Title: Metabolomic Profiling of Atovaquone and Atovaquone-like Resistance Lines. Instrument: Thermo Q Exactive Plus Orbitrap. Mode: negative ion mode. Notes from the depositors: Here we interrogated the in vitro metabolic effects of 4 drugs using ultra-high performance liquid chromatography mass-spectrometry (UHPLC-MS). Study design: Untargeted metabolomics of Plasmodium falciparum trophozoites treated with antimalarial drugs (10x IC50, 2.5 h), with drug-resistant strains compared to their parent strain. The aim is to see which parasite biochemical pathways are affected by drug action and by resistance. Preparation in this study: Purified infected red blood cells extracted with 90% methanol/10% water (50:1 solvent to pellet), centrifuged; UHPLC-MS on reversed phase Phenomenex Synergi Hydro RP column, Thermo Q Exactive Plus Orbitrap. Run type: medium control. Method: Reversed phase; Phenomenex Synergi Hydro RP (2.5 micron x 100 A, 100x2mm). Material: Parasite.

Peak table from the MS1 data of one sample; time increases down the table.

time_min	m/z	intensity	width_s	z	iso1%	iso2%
13.30	264.137	1.2e5	59	-	-	-
13.30	144.075	9.0e4	13	-	-	-
13.31	202.109	2.2e5	21	1	11	-
13.31	175.097	1.7e5	24	-	-	-
13.33	386.034	3.4e5	6	1	10	9
13.34	199.007	1.3e5	7	-	-	-
13.34	264.992	1.2e5	6	-	-	-
13.35	136.040	1.0e5	7	-	-	-
13.36	186.077	1.8e5	8	-	-	-
13.39	149.024	9.6e4	19	-	-	-
13.40	168.067	3.8e5	64	-	-	-
13.40	213.075	2.3e5	12	1	10	-
13.40	138.971	1.9e5	5	-	-	-
13.40	268.132	1.2e5	24	-	-	-
13.40	262.121	1.1e5	21	-	-	-
13.40	252.137	1.1e5	21	-	-	-
13.40	153.056	8.8e4	33	-	-	-
13.41	368.154	2.4e5	22	-	-	-
13.42	173.036	2.6e5	5	1	9	-
13.42	299.234	2.1e5	17	1	21	-
13.42	142.051	1.1e5	9	-	-	-
13.47	209.046	2.1e5	6	1	12	-
13.47	254.103	1.4e5	7	1	14	-
13.49	189.077	4.1e5	10	1	10	-
13.49	127.076	2.4e5	20	1	8	-
13.50	129.056	3.8e5	11	-	-	-
13.50	160.935	3.2e5	52	-	-	-
13.50	156.075	2.7e5	15	-	-	-
13.50	242.176	1.2e5	12	-	-	-
13.50	286.166	8.6e4	21	-	-	-
13.52	332.983	2.1e5	5	-	-	-
13.53	232.155	3.1e5	18	1	12	-
13.53	112.040	2.0e5	7	-	-	-
13.53	260.150	2.0e5	36	1	15	-
13.53	186.114	1.7e5	36	-	-	-
13.53	197.808	1.6e5	51	-	-	-
13.53	217.046	1.4e5	5	-	-	-
13.53	373.307	1.4e5	25	-	-	-
13.53	208.111	1.0e5	13	-	-	-
13.54	195.811	1.2e5	51	-	-	-
13.55	198.077	2.9e5	5	1	10	-
13.55	224.129	1.3e5	7	-	-	-
13.55	197.043	8.5e4	5	-	-	-
13.56	247.072	2.8e5	4	1	8	-
13.56	136.077	2.6e5	8	1	9	-
13.56	154.919	2.3e5	2	-	-	-
13.56	200.945	2.2e5	2	-	-	-
13.56	162.893	2.1e5	6	-	-	-
13.56	207.992	1.7e5	4	-	-	-
13.56	125.061	1.6e5	5	-	-	-
13.56	188.093	1.6e5	4	-	-	-
13.56	159.894	1.5e5	5	-	-	-
13.56	160.893	1.5e5	5	-	-	-
13.56	134.895	1.4e5	10	-	-	-
13.56	164.889	1.3e5	4	-	-	-
13.56	203.056	1.3e5	16	-	-	-
13.56	156.895	1.2e5	5	-	-	-
13.56	176.909	1.2e5	6	-	-	-
13.56	204.904	1.1e5	6	-	-	-
13.56	228.160	1.1e5	25	-	-	-
13.56	256.013	1.0e5	4	-	-	-
13.56	161.009	8.9e4	4	-	-	-
13.56	201.904	8.6e4	5	-	-	-
13.56	164.895	8.5e4	6	-	-	-
13.57	157.087	4.1e5	7	1	9	-
13.57	191.020	3.1e5	4	-	-	-
13.57	198.992	3.0e5	2	-	-	-
13.57	129.092	2.6e5	5	1	6	-
13.57	408.969	2.5e5	4	-	-	-
13.57	336.859	1.7e5	2	-	-	-
13.57	138.971	1.3e5	4	-	-	-
13.57	177.040	1.1e5	6	-	-	-
13.57	332.190	1.1e5	4	-	-	-
13.57	133.014	1.0e5	4	-	-	-
13.57	169.087	1.0e5	8	-	-	-
13.57	162.888	9.8e4	4	-	-	-
13.57	176.056	9.1e4	4	-	-	-
13.57	238.891	8.8e4	2	-	-	-
13.57	192.031	8.5e4	5	-	-	-
13.58	201.981	2.9e5	4	-	-	-
13.58	157.992	1.4e5	5	-	-	-
13.59	139.971	2.4e5	2	-	-	-
13.59	142.963	1.9e5	5	-	-	-
13.59	330.842	1.7e5	16	-	-	-
13.60	299.044	1.2e5	5	-	-	-
13.62	139.971	2.6e5	3	-	-	-
13.62	316.873	1.0e5	15	-	-	-
13.63	194.899	5.2e5	7	-	-	-
13.63	194.879	1.9e5	5	-	-	-
13.63	157.123	1.8e5	2	-	-	-
13.63	691.071	1.7e5	9	1	25	-
13.63	194.951	1.4e5	8	-	-	-
13.63	194.541	1.3e5	9	3	49	-
13.63	194.958	1.2e5	3	-	-	-
13.63	194.983	1.1e5	6	-	-	-
13.63	194.870	9.2e4	6	-	-	-
13.64	422.047	2.8e5	9	1	10	18
13.65	463.951	5.4e5	9	-	-	-
13.65	198.927	2.2e5	9	-	-	-
13.65	293.894	1.2e5	9	-	-	-
